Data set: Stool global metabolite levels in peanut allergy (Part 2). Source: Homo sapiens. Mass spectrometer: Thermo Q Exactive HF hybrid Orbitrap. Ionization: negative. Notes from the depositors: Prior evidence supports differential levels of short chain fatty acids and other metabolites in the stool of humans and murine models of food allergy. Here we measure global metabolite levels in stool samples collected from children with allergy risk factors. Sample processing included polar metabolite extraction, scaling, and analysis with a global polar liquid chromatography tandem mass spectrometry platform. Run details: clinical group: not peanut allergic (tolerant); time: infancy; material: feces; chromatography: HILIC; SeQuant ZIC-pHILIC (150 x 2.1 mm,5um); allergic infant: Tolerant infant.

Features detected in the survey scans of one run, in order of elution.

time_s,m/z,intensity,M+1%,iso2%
1555,95.9791,6.7e4,-,-
1555,129.0548,4.6e4,-,-
1555,98.0237,3.5e4,-,-
1558,89.0081,7.2e4,-,-
1558,94.9626,3.7e4,-,-
1559,96.9762,3.3e4,-,-
1561,105.9348,3.8e4,-,-
1561,91.0051,3.7e4,-,-
1562,117.0184,8.0e4,-,-
1562,128.0345,4.2e4,-,-
1562,94.9966,2.8e4,-,-
1565,145.9700,3.4e4,-,-
1566,171.1384,8.3e4,-,-
1566,98.9658,3.1e4,-,-
1567,129.0548,6.5e4,-,-
1567,450.8415,3.0e4,-,-
1567,126.0163,3.0e4,-,-
1569,140.9648,1.2e5,-,-
1569,930.6877,5.0e4,-,-
1569,146.9789,4.9e4,-,-
1570,89.0079,8.0e4,-,-
1570,101.9798,6.0e4,-,-
1570,143.0707,5.7e4,-,-
1570,100.0004,5.1e4,-,-
1570,389.8772,4.2e4,-,-
1570,128.9797,3.7e4,-,-
1570,145.9700,3.2e4,-,-
1570,111.0191,3.2e4,-,-
1571,101.0030,1.9e5,-,-
1571,824.7246,1.2e5,-,-
1571,122.9916,6.2e4,-,-
1571,559.8138,5.7e4,-,-
1571,336.8944,5.5e4,-,-
1571,546.8246,5.4e4,-,-
1571,103.0388,3.5e4,-,-
1571,120.9713,3.4e4,-,-
1571,124.0395,3.4e4,-,-
1573,124.0006,1.4e5,-,-
1573,144.9425,7.9e4,-,-
1573,117.0182,7.0e4,-,-
1573,115.0391,4.6e4,-,-
1573,348.3875,3.6e4,-,-
1573,184.9213,3.5e4,-,-
1573,131.0705,2.8e4,-,-
1574,100.9659,1.8e5,-,-
1574,122.9415,6.6e4,-,-
1574,168.9610,6.2e4,-,-
1574,188.8911,6.0e4,-,-
1574,162.9211,4.9e4,-,-
1574,161.0449,3.0e4,-,-
1575,612.7962,1.9e5,-,-
1575,84.9895,1.4e5,-,-
1575,180.9575,8.7e4,-,-
1575,145.0056,8.7e4,-,-
1575,166.9168,7.3e4,-,-
1575,190.9543,6.3e4,-,-
1575,93.0178,5.0e4,-,-
1575,92.0333,4.8e4,-,-
1575,168.9724,4.8e4,-,-
1575,145.0498,3.7e4,-,-
1575,908.7012,2.9e4,-,-
1576,312.9141,1.6e5,-,-
1576,440.8601,1.3e5,-,-
1576,484.8499,9.1e4,-,-
1576,440.8858,7.1e4,-,-
1576,134.9604,6.0e4,-,-
1576,162.9966,5.6e4,-,-
1576,200.9566,5.1e4,-,-
1576,85.9847,4.4e4,-,-
1576,128.0344,4.3e4,-,-
1576,185.0125,3.5e4,-,-
1576,174.9852,3.4e4,-,-
1576,92.0335,3.1e4,-,-
1576,126.0162,3.0e4,-,-
1576,117.0547,2.9e4,-,-
1576,98.9658,2.8e4,-,-
1578,356.9035,1.6e5,-,-
1578,632.7922,5.4e4,-,-
1578,134.9848,3.9e4,-,-
1578,325.9037,3.3e4,-,-
1578,117.0549,2.9e4,-,-
1579,268.9242,1.2e5,-,-
1579,100.0005,8.0e4,-,-
1579,101.9875,5.4e4,-,-
1579,771.7417,3.6e4,-,-
1579,129.0160,3.1e4,-,-
1580,506.8319,1.2e5,-,-
1580,228.9572,1.2e5,-,-
1580,250.9394,1.1e5,-,-
1580,718.7600,1.0e5,9,-
1580,150.9617,7.8e4,-,-
1580,101.9799,7.7e4,-,-
1580,129.0549,5.9e4,-,-
1580,462.8680,4.3e4,-,-
1580,91.0365,4.0e4,-,-
1580,101.0233,4.0e4,-,-
1580,579.8101,3.7e4,-,-
1580,151.0393,3.6e4,-,-
1580,266.9288,3.3e4,-,-
1580,143.9907,3.2e4,-,-
